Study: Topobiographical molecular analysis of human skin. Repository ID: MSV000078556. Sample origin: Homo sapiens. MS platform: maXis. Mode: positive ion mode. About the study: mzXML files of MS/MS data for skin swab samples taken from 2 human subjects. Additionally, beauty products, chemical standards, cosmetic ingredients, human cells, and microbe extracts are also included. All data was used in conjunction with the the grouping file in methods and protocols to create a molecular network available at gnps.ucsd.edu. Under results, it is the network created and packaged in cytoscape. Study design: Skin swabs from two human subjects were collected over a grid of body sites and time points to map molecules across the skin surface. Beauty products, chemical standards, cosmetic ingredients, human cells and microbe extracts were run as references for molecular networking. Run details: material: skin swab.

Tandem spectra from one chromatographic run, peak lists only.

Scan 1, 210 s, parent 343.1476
105.0327:564 106.0355:50 109.1001:69 125.0592:50 137.0984:50 153.0881:92 155.1057:189 157.0841:65 163.0735:999 164.0779:197 202.0966:47 228.1688:49 243.1502:49 255.1010:50 291.1979:45 301.1036:45 327.1773:54 341.1932:64

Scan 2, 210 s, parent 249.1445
104.9985:46 105.0311:56 125.0169:50 128.0517:58 128.9554:50 128.9983:54 134.9869:48 167.0731:60 172.0774:48 187.1334:48 189.1241:52 195.1231:54 226.1133:56 229.0773:68 229.1579:48 230.1129:48 247.0812:110 249.1457:999

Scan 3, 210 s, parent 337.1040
95.0479:25 121.0980:26 123.1213:32 128.9825:27 159.0287:53 161.0961:25 169.0722:33 200.1089:30 205.0979:27 207.1130:27 217.0636:31 247.0836:31 249.1599:30 250.0771:30 264.1148:30 275.0828:30 335.1804:195 337.1038:999

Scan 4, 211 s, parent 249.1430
84.9188:91 151.0458:84 151.0751:95 159.0436:78 167.0678:78 175.0606:78 177.1343:91 185.0801:91 189.0638:81 193.1147:88 199.0976:115 215.0558:81 220.0897:105 233.0748:78 246.9678:81 247.0771:78 247.1261:115 249.1463:999

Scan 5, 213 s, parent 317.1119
105.0317:196 106.0350:36 107.0501:58 123.0793:36 143.1115:40 149.0582:999 150.0619:143 170.0646:43 198.0610:36 201.1054:39 251.0949:64 260.1031:85 275.3133:39 297.2104:59 299.1454:97 315.0892:39 315.1762:58 317.1115:297

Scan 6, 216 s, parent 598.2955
107.0505:125 124.9987:225 131.0832:140 135.0792:92 166.0723:96 184.0732:686 203.1124:103 254.1872:122 265.0914:140 284.1582:92 313.8201:107 321.1351:92 364.2102:100 365.1631:111 401.2106:100 459.2443:100 595.3507:122 598.2992:999

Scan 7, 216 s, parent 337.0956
95.0866:218 109.1062:236 119.0132:209 123.0816:263 147.1182:218 149.0974:209 166.0774:218 173.0384:200 177.0497:209 184.0997:218 226.1252:227 259.0536:227 279.0537:236 290.0940:227 313.0950:209 319.1928:200 319.2176:200 335.1852:999

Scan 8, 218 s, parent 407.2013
101.0635:90 147.1158:90 166.0903:90 177.1105:101 178.0909:94 183.1326:90 203.0914:94 205.1292:101 236.1482:97 245.1355:116 251.1280:202 299.2435:94 364.1912:105 365.1379:127 405.1992:135 405.2185:120 405.2250:120 407.2014:999

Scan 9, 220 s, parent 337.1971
109.0293:105 110.0676:96 112.0328:109 112.9247:92 116.0582:92 130.0656:109 144.9918:92 145.0588:105 163.0729:105 165.0924:179 167.0704:92 215.1025:96 253.0884:122 308.2032:96 319.1145:96 331.7420:96 335.1813:353 337.1959:999

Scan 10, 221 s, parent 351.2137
99.0746:25 105.0330:45 119.0847:25 175.1109:23 181.0784:45 183.0973:23 233.0594:23 247.0832:27 249.0999:24 249.1564:27 263.0993:67 276.1979:24 296.0909:24 299.1881:27 300.1724:29 313.1439:32 349.1984:105 351.2137:999

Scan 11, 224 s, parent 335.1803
95.0497:94 105.0293:84 110.0718:91 133.1038:91 137.0580:153 141.0922:87 149.0595:276 150.0646:298 161.1465:98 172.1085:84 190.1313:102 193.1008:87 243.1458:87 295.0553:84 299.1821:98 325.1411:94 333.1991:120 335.1831:999

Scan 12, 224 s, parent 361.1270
105.0330:538 121.0650:43 135.0814:43 142.9735:48 163.0748:999 164.0777:168 181.0452:48 209.1255:46 217.1465:43 223.8169:45 253.0661:43 257.2071:43 269.1627:43 281.1751:46 289.1295:43 307.1812:60 318.0994:43 329.1002:178

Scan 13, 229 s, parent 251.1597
99.0430:76 107.0846:66 121.1013:73 123.1213:73 127.1090:83 147.1149:116 151.0629:76 155.0573:79 158.0673:83 161.1037:83 168.0742:99 175.1024:69 209.0257:83 213.0924:83 218.1369:109 233.1556:136 242.1210:89 251.1600:999

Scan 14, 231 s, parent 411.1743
106.0338:20 195.0646:20 195.1006:26 197.0097:24 215.0288:32 217.0827:999 218.0836:144 223.0769:53 232.0811:28 284.9362:20 305.0611:36 311.1212:29 351.1407:43 374.2189:20 379.2055:36 409.1815:32 409.2245:32 409.2544:47

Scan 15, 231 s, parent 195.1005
105.0333:999 106.0362:105 119.0831:10 123.0438:182 124.0504:14 135.1159:22 175.1479:12 177.0898:54 178.0883:14

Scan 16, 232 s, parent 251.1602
105.0331:72 107.0867:72 108.0456:69 124.0385:89 136.0793:72 139.1180:96 181.0401:86 193.1176:69 215.0910:82 216.1478:69 217.1545:69 219.1395:69 222.1073:72 234.0716:86 235.1663:55 249.1410:151 251.1586:999

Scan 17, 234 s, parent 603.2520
117.0692:55 125.0627:49 151.0785:41 181.1042:43 231.0095:44 261.0350:44 261.1088:182 364.1078:41 365.1345:999 366.1395:316 367.1479:87 367.2112:51 386.1396:63 387.1326:43 391.2853:52 429.6944:41 431.2454:41 559.1830:43

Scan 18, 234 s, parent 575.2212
190.1123:60 226.1222:50 233.0779:54 259.0825:62 261.1073:208 262.1176:74 263.1478:56 335.2167:102 337.1035:999 337.3860:52 338.1059:318 339.1252:76 358.1411:84 365.1356:298 366.1367:60 410.4786:52 457.0740:56 573.2924:70

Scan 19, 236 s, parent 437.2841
95.0653:67 106.0420:87 127.1173:72 137.0923:75 143.1067:70 155.1092:67 209.1147:67 227.1174:67 239.1320:72 324.1418:81 326.0991:84 379.1577:75 401.2622:96 434.2610:72 435.2394:206 435.2624:348 435.4044:70 437.2855:999

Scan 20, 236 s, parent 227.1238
105.0338:144 123.0793:70 125.0957:111 136.0769:67 149.0598:413 149.0901:70 165.0924:73 165.1307:67 169.0705:76 179.1430:73 183.1371:114 191.1453:67 195.0313:67 206.1868:76 207.1339:79 225.1008:70 225.1465:123 227.1243:999

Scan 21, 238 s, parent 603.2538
105.0324:46 121.0668:35 167.1089:47 179.1057:29 197.0125:44 198.1342:28 203.0641:28 258.1422:28 261.1086:303 262.1151:41 281.1664:36 365.1346:999 365.1877:40 366.1357:150 367.1029:47 367.1389:77 385.1157:78 548.3425:30

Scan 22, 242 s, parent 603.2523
145.0278:27 179.0011:37 197.0747:34 209.0488:29 215.1464:31 228.1237:29 238.9636:29 261.1099:293 263.1648:32 289.1772:31 314.2677:30 363.1768:33 365.1358:999 366.1381:191 367.1378:63 385.2368:31 459.2469:30 572.6765:30

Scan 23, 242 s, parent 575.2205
131.0863:43 159.0964:43 165.0925:38 259.0921:38 261.1093:405 262.1138:119 263.1110:50 313.0740:41 320.9856:37 335.1815:52 337.1043:999 337.1962:40 338.1076:280 339.1063:52 358.0720:56 365.1371:43 437.1572:38 443.4272:47

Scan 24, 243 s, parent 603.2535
115.0495:39 178.9965:33 215.0215:35 261.1095:162 262.1077:122 277.0725:33 295.0806:46 316.2090:43 365.1339:999 365.1973:35 366.1381:230 366.1896:41 367.1043:51 367.1416:78 368.2087:46 385.1223:55 515.1924:39 601.3232:42

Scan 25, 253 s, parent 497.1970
132.0874:57 165.1281:59 191.0728:59 207.1345:64 227.1306:59 227.1701:59 259.0942:999 260.0956:282 261.1100:743 267.1540:62 335.2164:64 367.1221:62 443.3150:78 494.3045:100 495.2245:78 495.2597:88 495.3374:102 497.1939:420

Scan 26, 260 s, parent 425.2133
105.0337:111 119.0522:107 146.9711:107 160.0883:120 239.1078:124 247.2302:120 258.0798:124 261.1102:230 329.2120:115 351.2078:120 361.1627:226 365.1323:256 384.1914:145 385.1545:120 387.2320:145 407.2522:120 423.2415:260 425.2138:999

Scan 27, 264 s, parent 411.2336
91.0551:92 92.0558:88 143.1067:88 167.0678:88 169.9557:96 185.1142:122 211.1407:92 227.1689:111 240.1542:241 279.2137:96 285.0569:103 339.2433:92 347.1064:103 363.2014:103 373.1859:96 373.2631:107 409.2490:287 411.2342:999

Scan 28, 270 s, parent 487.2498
161.0962:133 227.1275:860 228.1317:179 243.1229:111 245.1384:266 251.1215:111 261.1079:241 299.1486:436 300.1522:269 301.1578:121 301.2002:93 337.1038:145 365.1981:189 451.2258:210 451.2971:102 469.2429:999 470.2518:519 487.2567:96

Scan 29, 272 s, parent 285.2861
103.0559:70 105.0697:59 106.0871:59 111.0879:73 155.0994:65 182.0767:81 199.0948:59 226.1341:70 239.0772:59 240.2327:671 241.2330:83 242.2303:62 247.1272:65 251.1249:73 259.0855:73 266.1672:65 268.1949:70 285.2884:999

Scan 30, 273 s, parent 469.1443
105.0717:27 107.0845:26 113.1001:26 145.0994:30 184.0725:27 225.1096:27 226.8520:29 233.0746:33 251.0797:27 261.1070:132 334.0706:26 413.3065:29 421.1482:27 435.2775:55 466.2474:51 467.2090:35 467.2578:92 469.1456:999

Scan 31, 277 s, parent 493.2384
97.0938:50 127.0747:63 128.0650:63 143.1043:52 193.1201:50 193.1588:52 199.1452:52 209.1491:50 249.1116:73 254.1109:59 309.2195:52 365.2008:52 375.6736:54 413.2459:56 459.3011:59 475.2731:54 491.2964:90 493.2399:999

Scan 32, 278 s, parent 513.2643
107.0845:34 111.0438:42 153.0903:46 207.1356:32 208.0780:34 225.1454:31 232.8804:31 261.1046:53 356.6571:32 359.1960:45 394.1886:34 397.1506:31 425.7056:31 455.1908:47 460.2780:31 493.3133:39 510.3209:36 513.2650:999

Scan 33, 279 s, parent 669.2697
129.0681:160 131.0848:114 169.0988:154 199.1087:96 313.1931:105 324.1845:123 337.1092:108 351.1880:123 353.1941:166 353.2241:123 354.1931:99 411.2413:102 445.2202:120 517.2862:99 603.1000:102 653.4077:105 667.3797:130 669.2714:999

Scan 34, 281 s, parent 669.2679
109.0624:90 143.0840:115 163.0728:93 169.0975:168 177.0494:86 195.1023:86 210.1047:86 216.1124:100 321.1703:93 361.0144:107 365.1374:125 416.3109:90 513.1930:90 518.2905:90 601.4069:90 626.3604:90 666.4393:118 669.2727:999

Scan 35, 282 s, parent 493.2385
109.0646:26 143.0901:29 149.0602:46 153.0978:30 194.0773:29 211.1407:29 227.1624:34 251.1627:38 256.2675:29 261.1037:33 261.1729:29 281.2098:42 337.0987:30 355.1646:31 413.2560:30 455.2661:33 491.2568:37 493.2401:999

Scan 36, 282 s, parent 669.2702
105.0677:84 137.0923:74 147.0796:74 154.0722:84 169.0957:115 255.1548:74 288.2957:189 316.2780:118 367.9607:84 429.1812:95 434.0779:82 510.2027:82 524.3236:74 609.2471:74 632.3660:74 650.4138:79 667.3439:82 669.2748:999

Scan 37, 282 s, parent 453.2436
106.0400:54 121.1011:44 125.0991:44 132.0920:44 184.1536:52 209.1176:78 227.1248:139 247.1427:46 267.1248:50 293.1733:48 315.6929:46 351.2115:46 359.2339:52 386.1267:48 419.2395:48 451.2245:103 451.2628:66 453.2451:999

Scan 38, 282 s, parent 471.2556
95.0517:88 99.0450:88 106.0379:88 137.1295:132 146.1023:88 207.1758:95 209.1171:135 227.1282:738 228.1305:295 245.1390:410 261.1054:176 283.1512:339 290.1447:91 299.2089:95 354.1050:91 435.3344:119 453.2463:999 454.2528:108

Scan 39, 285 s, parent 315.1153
105.0323:246 105.0717:67 123.0806:56 130.9974:69 131.0839:64 149.0594:999 150.0625:246 151.1116:69 165.0898:56 167.1088:61 173.1376:59 183.1060:69 194.9756:64 260.1328:59 280.2607:123 281.2622:97 295.1167:59 297.1420:110

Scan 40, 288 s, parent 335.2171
139.1129:25 149.0582:178 150.0622:171 151.0845:24 163.1208:27 171.1195:25 218.0718:26 223.1000:25 279.2257:30 280.1534:27 280.2324:40 295.0206:29 319.2195:28 320.2411:25 329.1392:25 333.1633:34 333.2018:161 335.2186:999

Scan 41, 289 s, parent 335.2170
93.0694:106 104.9310:62 113.0957:67 125.0944:64 145.1017:62 149.0596:170 150.0632:250 153.0213:59 171.1315:70 181.0797:59 183.1385:100 227.1003:59 275.2114:57 301.1649:67 316.2834:77 319.1916:95 333.1985:360 335.2177:999

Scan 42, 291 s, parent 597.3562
105.0330:87 121.0606:68 208.9135:68 217.1161:73 244.1389:73 250.1113:68 293.2038:117 297.9686:79 311.1839:71 361.1317:68 372.4361:65 413.2743:65 425.1931:68 458.3411:73 463.2510:68 562.3273:76 595.3343:157 597.3565:999

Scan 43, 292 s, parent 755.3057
107.0501:80 109.0646:80 176.0747:80 195.1158:116 199.1041:113 254.1680:89 333.8636:80 335.1617:107 362.2093:86 436.9115:89 438.2548:92 552.2087:80 695.2961:113 698.2783:80 700.0762:83 716.3932:80 753.3573:208 755.3102:999

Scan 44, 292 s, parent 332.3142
105.0329:335 124.0849:50 149.0590:999 150.0631:198 155.1086:178 157.0889:55 172.1789:55 173.1156:121 185.1153:71 199.0919:73 205.1917:50 216.1885:50 266.2157:57 270.2771:110 279.2235:107 281.1031:55 312.2221:57 332.3157:659

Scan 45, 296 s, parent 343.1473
99.0806:64 105.0322:550 119.0879:53 129.0230:61 153.0904:81 155.0869:50 157.0864:55 163.0753:999 163.9881:57 164.0768:129 186.1500:53 203.0783:53 208.1699:61 234.1778:55 252.1182:57 263.1268:64 281.1264:66 343.1466:99

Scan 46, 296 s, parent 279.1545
110.1072:109 122.1019:84 135.0814:148 138.1136:88 141.0615:84 149.0213:113 150.0285:81 176.0430:98 188.1680:84 189.0172:81 206.0383:91 221.0711:88 229.0763:102 259.1333:102 259.2069:88 277.1754:186 277.2124:127 279.1568:999

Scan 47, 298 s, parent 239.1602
105.0331:299 106.0380:134 107.0824:78 109.1040:84 133.0992:75 135.1203:78 158.0546:67 163.0749:895 163.1109:81 164.0763:148 165.0846:93 169.9789:75 176.0931:73 183.0920:73 207.1184:67 219.0185:67 221.1542:67 239.1610:999

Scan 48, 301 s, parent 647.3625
133.0993:88 149.0576:152 227.1288:200 245.1362:91 337.1054:999 365.1341:88 396.2007:100 415.2310:115 419.2576:91 441.2478:161 442.2508:91 459.2607:194 593.3405:88 594.3646:94 611.3392:143 612.3380:106 613.3376:88 645.4043:158

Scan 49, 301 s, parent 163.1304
103.0518:75 104.9822:55 105.0331:999 105.0760:81 106.0351:113 107.0805:70 110.0447:70 147.9900:61 160.9801:70 161.0987:64

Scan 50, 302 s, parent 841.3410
93.0715:104 141.0679:150 195.1188:137 209.1341:114 219.1169:167 235.1495:100 261.1666:97 279.1698:110 339.2007:150 400.2316:127 435.2938:94 481.2157:124 534.3365:114 541.2432:117 567.3174:104 707.3495:100 839.4597:100 841.3459:999

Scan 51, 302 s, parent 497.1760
104.0675:25 115.0516:26 208.1414:33 219.1423:27 229.0856:26 231.1636:25 243.1553:25 261.1075:92 268.1527:30 283.1804:25 289.1872:29 337.1048:62 377.1783:27 404.6707:28 443.2847:37 460.3185:41 479.2806:26 497.1782:999

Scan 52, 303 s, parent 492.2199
105.0324:573 117.0921:230 149.0582:999 149.1339:81 150.0608:177 150.0938:109 193.0485:106 193.0851:610 211.0965:165 261.1039:125 265.1043:128 266.1077:81 337.1122:87 341.1003:579 342.1016:131 371.7117:87 399.1411:159 475.1969:121

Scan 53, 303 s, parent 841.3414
93.0696:61 121.0629:84 131.0833:86 152.1204:61 161.0955:90 169.1028:90 173.0960:63 180.0932:99 183.1127:67 221.1317:120 237.1559:65 253.1898:73 279.1774:94 367.1948:71 421.1999:78 781.3102:86 838.3917:88 841.3463:999

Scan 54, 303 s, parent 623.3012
127.1152:67 191.1005:67 209.0837:72 227.0620:67 243.1554:67 249.1190:67 261.1102:77 268.0714:67 307.1846:72 323.1191:95 337.1044:92 365.1336:103 395.2635:72 585.3239:103 586.3017:85 603.3547:69 621.4045:77 623.3027:999

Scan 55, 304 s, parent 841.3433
129.0705:64 131.0830:85 155.0860:48 161.0944:41 165.1257:38 171.0747:38 181.1007:49 195.1100:48 221.1291:62 253.1676:47 279.1739:66 382.7161:38 481.2177:44 511.5510:38 541.2415:51 542.2487:42 837.3938:63 841.3458:999

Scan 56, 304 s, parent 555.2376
95.0827:57 113.0537:59 131.0856:178 145.1034:107 153.0905:64 171.1033:92 173.1314:78 189.1294:59 226.1521:64 246.1343:59 262.1153:57 315.9474:59 371.1981:83 436.2305:62 481.3391:62 523.3395:83 553.2906:178 555.2388:999

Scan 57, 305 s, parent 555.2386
107.0497:37 117.0714:38 121.0645:43 131.0832:65 173.1317:72 185.1154:53 227.1256:107 245.1331:55 293.2103:41 309.1779:41 327.2060:38 397.2212:51 495.2200:40 522.3500:41 553.2164:55 553.2968:118 553.3301:41 555.2398:999

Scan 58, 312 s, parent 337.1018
179.0710:31 217.0633:39 217.1307:29 223.1393:33 227.1276:32 236.1380:31 239.2399:28 274.1664:31 276.2111:28 289.2106:29 299.0712:33 307.1080:33 317.2029:29 318.0852:29 319.1534:29 322.1723:29 335.2162:399 337.1036:999

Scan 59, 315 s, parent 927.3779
117.0714:127 131.0858:155 179.0842:195 185.1330:118 194.1061:124 207.1170:127 209.1365:145 219.1189:102 247.1426:111 305.1920:99 403.2443:108 447.2159:118 531.2989:102 567.2620:195 687.2892:130 855.4699:96 923.0227:124 927.3820:999

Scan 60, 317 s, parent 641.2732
95.0836:73 117.0695:95 119.0894:61 125.0956:57 129.0700:124 131.0829:93 143.0878:57 145.1028:99 157.0984:122 158.1073:63 227.1249:73 337.0998:138 397.2180:59 399.2379:99 560.2930:71 581.2520:93 638.3311:77 641.2818:999
